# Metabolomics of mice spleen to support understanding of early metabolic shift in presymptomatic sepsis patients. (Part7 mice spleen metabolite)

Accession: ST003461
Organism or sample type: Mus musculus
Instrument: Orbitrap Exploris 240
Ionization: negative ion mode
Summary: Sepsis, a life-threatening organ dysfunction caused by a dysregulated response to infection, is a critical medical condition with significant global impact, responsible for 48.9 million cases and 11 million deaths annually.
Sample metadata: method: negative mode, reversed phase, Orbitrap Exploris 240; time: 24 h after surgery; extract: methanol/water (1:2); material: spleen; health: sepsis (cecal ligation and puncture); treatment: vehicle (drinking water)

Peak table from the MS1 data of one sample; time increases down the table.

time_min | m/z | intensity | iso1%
5.00 | 289.104 | 6.0e5 | -
5.00 | 337.012 | 2.9e5 | -
5.00 | 326.984 | 2.8e5 | -
5.00 | 338.015 | 2.2e5 | 16
5.00 | 524.284 | 2.2e5 | 25
5.00 | 327.987 | 2.1e5 | -
5.00 | 291.021 | 1.6e5 | -
5.00 | 372.139 | 1.5e5 | 21
5.00 | 351.081 | 1.5e5 | -
5.00 | 431.181 | 1.5e5 | -
5.00 | 326.997 | 1.3e5 | -
5.00 | 530.106 | 1.2e5 | -
5.00 | 342.053 | 1.2e5 | -
5.00 | 509.198 | 1.1e5 | -
5.00 | 395.205 | 1.1e5 | -
5.00 | 317.093 | 9.4e4 | -
5.00 | 456.168 | 8.9e4 | -
5.00 | 328.994 | 8.5e4 | -
5.00 | 378.016 | 8.3e4 | -
5.00 | 202.122 | 7.5e4 | -
5.00 | 259.070 | 7.4e4 | -
5.00 | 294.123 | 6.6e4 | -
5.01 | 502.173 | 4.6e5 | -
5.01 | 492.146 | 3.2e5 | -
5.01 | 325.989 | 3.2e5 | -
5.01 | 300.041 | 2.3e5 | -
5.01 | 288.157 | 2.2e5 | 12
5.01 | 334.081 | 2.0e5 | -
5.01 | 301.050 | 1.6e5 | -
5.01 | 329.183 | 1.4e5 | -
5.01 | 496.242 | 1.2e5 | -
5.01 | 434.085 | 9.8e4 | -
5.01 | 374.011 | 8.2e4 | -
5.01 | 290.013 | 8.1e4 | -
5.01 | 88.040 | 7.3e4 | -
5.01 | 344.052 | 6.8e4 | -
5.01 | 385.106 | 6.6e4 | -
5.02 | 244.130 | 6.0e5 | 14
5.02 | 324.168 | 5.2e5 | 12
5.02 | 280.107 | 3.5e5 | -
5.02 | 245.097 | 3.2e5 | -
5.02 | 290.136 | 2.7e5 | -
5.02 | 386.113 | 1.8e5 | 20
5.02 | 358.123 | 1.3e5 | -
5.02 | 354.176 | 1.1e5 | -
5.02 | 338.184 | 1.1e5 | -
5.02 | 400.181 | 1.1e5 | -
5.02 | 375.102 | 8.3e4 | -
5.02 | 345.178 | 7.5e4 | -
5.03 | 439.195 | 5.3e5 | 20
5.03 | 357.251 | 1.9e5 | -
5.03 | 315.204 | 7.2e4 | -
5.03 | 318.167 | 6.6e4 | -
5.05 | 404.171 | 3.1e5 | -
5.05 | 482.187 | 2.5e5 | -
5.05 | 358.047 | 1.9e5 | -
5.05 | 385.257 | 1.8e5 | -
5.05 | 241.119 | 1.5e5 | -
5.05 | 383.134 | 1.4e5 | -
5.05 | 205.035 | 1.4e5 | -
5.05 | 348.018 | 1.3e5 | -
5.05 | 359.055 | 1.3e5 | -
5.05 | 431.190 | 1.2e5 | -
5.05 | 368.194 | 1.1e5 | -
5.05 | 345.214 | 9.0e4 | -
5.05 | 461.150 | 8.1e4 | -
5.06 | 411.996 | 3.5e5 | -
5.06 | 413.004 | 3.3e5 | 21
5.06 | 305.047 | 2.2e5 | -
5.06 | 588.254 | 1.6e5 | -
5.06 | 335.061 | 1.3e5 | -
5.06 | 135.032 | 1.1e5 | -
5.06 | 420.098 | 8.3e4 | -
5.06 | 431.064 | 7.9e4 | -
5.06 | 396.189 | 6.7e4 | -
5.06 | 408.002 | 6.7e4 | -
5.07 | 237.092 | 5.3e5 | -
5.07 | 391.939 | 2.7e5 | 19
5.07 | 401.967 | 2.1e5 | 23
5.07 | 360.071 | 1.4e5 | -
5.08 | 343.210 | 1.1e5 | -
5.08 | 499.253 | 1.0e5 | -
5.09 | 386.155 | 3.1e5 | -
5.09 | 851.511 | 2.0e5 | 45
5.09 | 227.894 | 1.6e5 | -
5.09 | 125.873 | 1.5e5 | -
5.09 | 217.866 | 1.2e5 | -
5.09 | 400.257 | 9.9e4 | -
5.09 | 308.138 | 9.4e4 | -
5.09 | 288.120 | 7.4e4 | -
5.10 | 357.251 | 2.2e5 | -
5.10 | 943.979 | 1.8e5 | 83
5.10 | 332.194 | 1.3e5 | -
5.10 | 415.231 | 1.2e5 | 29
5.10 | 679.080 | 1.1e5 | -
5.10 | 301.152 | 1.0e5 | -
5.10 | 415.145 | 7.4e4 | -
5.10 | 283.076 | 7.2e4 | -
5.11 | 396.077 | 4.8e5 | -
5.11 | 486.221 | 2.8e5 | 22
5.11 | 345.080 | 2.0e5 | -
5.11 | 427.007 | 1.0e5 | -
5.11 | 382.010 | 7.7e4 | -
5.11 | 345.178 | 7.6e4 | -
5.12 | 332.031 | 3.0e5 | -
5.12 | 322.003 | 2.1e5 | 13
5.12 | 190.018 | 1.9e5 | -
5.12 | 324.168 | 1.8e5 | -
5.12 | 311.974 | 1.7e5 | -
5.12 | 594.254 | 1.3e5 | -
5.12 | 313.971 | 1.2e5 | -
5.12 | 329.183 | 1.1e5 | -
5.12 | 112.040 | 7.0e4 | -
5.13 | 478.129 | 4.4e5 | -
5.13 | 327.987 | 4.0e5 | -
5.13 | 326.997 | 3.1e5 | -
5.13 | 456.168 | 3.1e5 | -
5.13 | 488.158 | 3.0e5 | 21
5.13 | 301.050 | 3.0e5 | -
5.13 | 291.021 | 2.9e5 | -
5.13 | 389.241 | 2.4e5 | -
5.13 | 554.222 | 2.0e5 | -
5.13 | 328.994 | 2.0e5 | -
5.13 | 317.094 | 1.6e5 | -
5.13 | 480.126 | 1.5e5 | -
5.13 | 342.052 | 1.2e5 | -
5.13 | 202.122 | 1.2e5 | -
5.13 | 428.216 | 1.1e5 | -
5.13 | 269.112 | 1.1e5 | -
5.13 | 293.018 | 9.9e4 | -
5.13 | 88.040 | 9.4e4 | -
5.13 | 446.980 | 8.8e4 | -
5.13 | 315.117 | 7.8e4 | -
5.13 | 237.101 | 7.1e4 | -
5.15 | 300.042 | 2.7e5 | -
5.15 | 332.147 | 2.0e5 | -
5.15 | 290.013 | 1.3e5 | -
5.15 | 344.051 | 1.2e5 | -
5.15 | 414.034 | 8.6e4 | -
5.15 | 731.441 | 8.5e4 | -
5.15 | 359.230 | 8.4e4 | -
5.15 | 334.023 | 7.6e4 | -
5.15 | 340.151 | 6.8e4 | -
5.16 | 237.088 | 4.8e5 | 13
5.16 | 309.113 | 2.6e5 | -
5.16 | 385.257 | 2.0e5 | -
5.16 | 423.037 | 1.8e5 | -
5.16 | 378.040 | 1.6e5 | -
5.16 | 375.189 | 1.6e5 | -
5.16 | 402.980 | 1.3e5 | -
5.16 | 413.008 | 1.3e5 | -
5.16 | 392.108 | 1.0e5 | -
5.16 | 536.113 | 9.4e4 | -
5.16 | 393.178 | 8.5e4 | -
5.17 | 294.110 | 5.0e5 | 17
5.17 | 376.066 | 2.3e5 | -
5.17 | 366.215 | 1.4e5 | -
5.17 | 316.152 | 9.5e4 | -
5.18 | 465.211 | 1.0e5 | 25
5.18 | 401.216 | 8.1e4 | -
5.18 | 476.273 | 6.6e4 | -
5.19 | 212.104 | 5.8e5 | 9
5.19 | 396.001 | 5.4e5 | -
5.19 | 337.137 | 2.8e5 | -
5.19 | 320.146 | 2.7e5 | -
5.19 | 397.008 | 2.4e5 | -
5.19 | 343.198 | 2.0e5 | -
5.19 | 377.940 | 1.5e5 | -
5.19 | 287.055 | 1.5e5 | -
5.19 | 419.064 | 1.5e5 | -
5.19 | 319.066 | 1.4e5 | -
5.19 | 413.917 | 1.2e5 | -
5.19 | 242.115 | 1.1e5 | -
5.19 | 411.920 | 1.1e5 | -
5.19 | 399.007 | 9.8e4 | -
5.19 | 571.219 | 7.8e4 | -
5.19 | 503.190 | 7.6e4 | -
5.19 | 374.066 | 7.2e4 | -
5.19 | 367.047 | 7.2e4 | -
5.19 | 409.035 | 6.7e4 | -
5.20 | 385.972 | 2.8e5 | 15
5.20 | 375.943 | 2.4e5 | -
5.20 | 365.071 | 2.4e5 | -
5.20 | 288.157 | 1.1e5 | -
5.20 | 256.955 | 1.0e5 | -
5.20 | 396.025 | 9.3e4 | -
5.20 | 315.167 | 7.8e4 | -
5.21 | 857.954 | 1.6e5 | 77
5.21 | 155.874 | 1.4e5 | -
5.21 | 164.836 | 1.3e5 | -
5.21 | 601.368 | 1.1e5 | -
5.21 | 373.173 | 1.0e5 | -
5.21 | 219.845 | 8.8e4 | -
5.21 | 185.845 | 7.0e4 | -
5.21 | 257.914 | 7.0e4 | -
5.22 | 162.839 | 3.8e5 | -
5.22 | 553.238 | 3.2e5 | -
5.22 | 125.873 | 1.7e5 | -
5.22 | 127.870 | 1.3e5 | -
5.22 | 183.848 | 1.1e5 | -
5.22 | 522.269 | 1.1e5 | -
5.22 | 789.453 | 1.0e5 | -
5.22 | 157.872 | 9.1e4 | -
5.22 | 197.902 | 8.0e4 | -
5.22 | 238.858 | 6.7e4 | -
5.23 | 308.125 | 5.7e5 | 19
5.23 | 402.113 | 4.8e5 | 15
5.23 | 324.097 | 3.7e5 | 11
5.23 | 288.120 | 2.5e5 | -
5.23 | 329.220 | 2.5e5 | -
5.23 | 351.116 | 1.4e5 | -
5.23 | 435.200 | 7.2e4 | -
5.24 | 313.971 | 5.0e5 | -
5.24 | 428.137 | 4.8e5 | -
5.24 | 474.142 | 4.3e5 | -
5.24 | 287.034 | 3.6e5 | -
5.24 | 286.026 | 2.7e5 | -
5.24 | 277.005 | 2.3e5 | -
5.24 | 312.982 | 2.0e5 | -
5.24 | 275.997 | 1.7e5 | -
5.24 | 143.119 | 1.7e5 | -
5.24 | 303.078 | 1.7e5 | -
5.24 | 742.321 | 1.2e5 | -
5.24 | 314.979 | 1.2e5 | -
5.24 | 255.096 | 1.2e5 | -
5.24 | 330.036 | 1.0e5 | -
5.24 | 315.968 | 1.0e5 | -
5.24 | 334.980 | 9.1e4 | -
5.24 | 188.106 | 8.7e4 | -
5.24 | 389.990 | 8.5e4 | -
5.24 | 432.964 | 8.4e4 | -
5.24 | 289.034 | 8.2e4 | -
5.24 | 328.037 | 8.0e4 | -
5.24 | 400.019 | 7.4e4 | -
5.24 | 373.209 | 7.2e4 | -
5.24 | 768.429 | 6.7e4 | 50
5.26 | 371.071 | 4.5e5 | -
5.26 | 454.206 | 3.5e5 | -
5.26 | 302.066 | 2.4e5 | -
5.26 | 257.078 | 1.8e5 | -
5.26 | 293.055 | 1.6e5 | -
5.26 | 449.215 | 1.4e5 | -
5.26 | 388.176 | 1.0e5 | -
5.26 | 366.014 | 8.6e4 | -
5.26 | 466.192 | 8.1e4 | -
5.26 | 320.074 | 6.8e4 | -
5.27 | 380.082 | 3.4e5 | 14
5.27 | 343.199 | 2.8e5 | 15
5.27 | 412.020 | 2.5e5 | -
5.27 | 411.012 | 2.3e5 | -
5.27 | 725.846 | 1.7e5 | 69
5.27 | 329.085 | 1.5e5 | -
5.27 | 334.077 | 1.2e5 | -
5.27 | 400.983 | 9.2e4 | -
5.27 | 721.200 | 8.2e4 | -
5.27 | 457.192 | 7.6e4 | -
5.28 | 346.162 | 2.5e5 | -
5.28 | 362.042 | 1.8e5 | -
5.28 | 380.031 | 7.8e4 | -
5.29 | 225.897 | 4.8e5 | -
5.29 | 135.902 | 4.1e5 | -
5.29 | 908.475 | 2.1e5 | 61
5.29 | 215.869 | 1.9e5 | -
5.29 | 229.874 | 1.5e5 | -
5.29 | 348.859 | 1.5e5 | -
5.29 | 137.899 | 1.4e5 | -
5.29 | 249.136 | 1.3e5 | -
5.29 | 395.155 | 8.2e4 | -
5.29 | 340.141 | 8.0e4 | -
5.30 | 331.178 | 3.2e5 | 22
5.30 | 396.026 | 2.8e5 | -
5.30 | 375.969 | 2.3e5 | -
5.30 | 385.998 | 2.2e5 | -
5.30 | 357.961 | 2.2e5 | -
5.30 | 126.881 | 1.8e5 | -
5.30 | 321.985 | 1.5e5 | -
5.30 | 377.965 | 1.3e5 | -
5.30 | 790.385 | 1.0e5 | -
5.30 | 221.093 | 7.8e4 | -
5.31 | 659.302 | 1.8e5 | -
5.31 | 502.156 | 1.7e5 | -
5.31 | 304.028 | 1.2e5 | -
5.32 | 315.065 | 5.7e5 | 15
5.32 | 341.013 | 5.2e5 | -
5.32 | 305.036 | 4.7e5 | -
5.32 | 342.002 | 4.1e5 | -
5.32 | 343.010 | 3.0e5 | -
5.32 | 485.207 | 2.4e5 | -
5.32 | 314.057 | 1.9e5 | -
5.32 | 216.137 | 1.8e5 | -
5.32 | 331.109 | 1.8e5 | -
5.32 | 315.168 | 1.6e5 | -
5.32 | 460.995 | 1.6e5 | -
5.32 | 329.134 | 1.6e5 | -
5.32 | 365.135 | 1.6e5 | -
5.32 | 356.068 | 1.5e5 | 28
5.32 | 171.150 | 1.5e5 | -
5.32 | 307.033 | 1.3e5 | -
5.32 | 368.032 | 1.1e5 | -
5.32 | 359.230 | 1.1e5 | -
5.32 | 472.996 | 8.4e4 | -
5.32 | 349.119 | 8.2e4 | -
5.32 | 383.052 | 8.1e4 | -
5.32 | 364.019 | 7.7e4 | -
5.32 | 450.967 | 7.0e4 | -
5.32 | 486.268 | 6.8e4 | -
5.32 | 345.007 | 6.7e4 | -
5.33 | 597.211 | 1.3e5 | -
5.33 | 395.205 | 9.2e4 | -
5.33 | 485.183 | 8.5e4 | -
5.34 | 357.214 | 4.4e5 | -
5.34 | 213.088 | 3.1e5 | -
5.34 | 613.136 | 1.8e5 | -
5.34 | 381.155 | 1.6e5 | -
5.34 | 332.147 | 1.3e5 | -
5.34 | 308.102 | 1.2e5 | -
5.34 | 471.946 | 7.0e4 | -
5.34 | 408.175 | 6.9e4 | -
5.34 | 459.997 | 6.7e4 | -
5.36 | 389.168 | 6.2e5 | 19
5.36 | 295.094 | 5.7e5 | 14
5.36 | 774.447 | 3.0e5 | 68
5.36 | 277.083 | 2.5e5 | -
5.36 | 444.002 | 2.4e5 | -
5.36 | 488.999 | 2.2e5 | -
5.36 | 316.152 | 2.2e5 | -
5.36 | 387.189 | 2.1e5 | -
5.36 | 469.950 | 1.5e5 | -
5.36 | 450.249 | 1.4e5 | -
5.36 | 290.118 | 1.4e5 | -
5.36 | 459.171 | 1.4e5 | -
5.36 | 433.973 | 1.1e5 | -
5.36 | 302.135 | 1.1e5 | -
5.36 | 366.167 | 1.0e5 | -
5.36 | 478.971 | 1.0e5 | -
5.36 | 468.941 | 9.3e4 | -
5.36 | 597.166 | 8.7e4 | -
5.36 | 487.166 | 8.5e4 | -
5.36 | 412.064 | 7.9e4 | -
5.36 | 131.035 | 7.7e4 | -
5.36 | 589.932 | 7.6e4 | -
5.36 | 374.157 | 7.3e4 | -
5.37 | 289.104 | 6.4e5 | 11
5.37 | 437.053 | 4.6e5 | 20
5.37 | 532.264 | 4.1e5 | 23
5.37 | 780.402 | 3.5e5 | 32
5.37 | 392.055 | 3.1e5 | 16
5.37 | 578.270 | 2.7e5 | -
5.37 | 568.241 | 2.2e5 | -
5.37 | 355.126 | 1.5e5 | -
5.37 | 528.266 | 1.4e5 | -
5.37 | 416.995 | 1.4e5 | -
5.37 | 403.097 | 1.4e5 | -
5.37 | 382.026 | 1.1e5 | -
5.37 | 595.260 | 1.1e5 | -
5.37 | 371.266 | 1.0e5 | -
5.37 | 460.045 | 9.7e4 | -
5.37 | 418.003 | 9.3e4 | -
5.37 | 418.992 | 9.0e4 | -
5.37 | 350.183 | 8.2e4 | -
5.37 | 607.195 | 6.5e4 | -
5.38 | 534.226 | 2.9e5 | 38
5.38 | 427.024 | 2.3e5 | 21
5.38 | 330.167 | 1.9e5 | -
5.38 | 387.225 | 1.4e5 | -
5.38 | 391.047 | 1.2e5 | -
5.38 | 646.257 | 9.8e4 | -
5.38 | 575.167 | 9.4e4 | -
5.38 | 288.156 | 7.7e4 | -
5.38 | 314.172 | 7.4e4 | -
5.38 | 529.161 | 7.2e4 | -
5.38 | 537.986 | 7.1e4 | -
5.39 | 312.095 | 5.7e5 | 10
5.39 | 301.131 | 4.3e5 | -
5.39 | 102.949 | 3.4e5 | -
5.39 | 302.066 | 2.5e5 | -
5.39 | 375.225 | 1.6e5 | -
5.39 | 266.089 | 1.4e5 | -
5.39 | 411.012 | 1.3e5 | -
5.39 | 329.220 | 1.3e5 | -
5.39 | 563.747 | 9.7e4 | 64
5.39 | 400.983 | 9.3e4 | -
5.39 | 304.063 | 9.2e4 | -
5.39 | 390.954 | 9.0e4 | -
5.39 | 329.085 | 7.1e4 | -
5.39 | 134.048 | 6.9e4 | -
5.40 | 346.162 | 3.9e5 | 14
5.40 | 125.873 | 1.8e5 | -
5.40 | 364.199 | 1.6e5 | -
5.40 | 515.247 | 1.3e5 | -
5.40 | 437.089 | 9.2e4 | -
5.40 | 493.219 | 8.7e4 | -
5.40 | 571.236 | 7.5e4 | -
5.40 | 360.061 | 6.9e4 | -
5.41 | 225.897 | 5.5e5 | -
5.41 | 135.902 | 5.0e5 | -
5.41 | 215.868 | 2.6e5 | -
5.41 | 221.947 | 2.6e5 | -
5.41 | 336.859 | 2.2e5 | -
5.41 | 180.900 | 2.1e5 | -
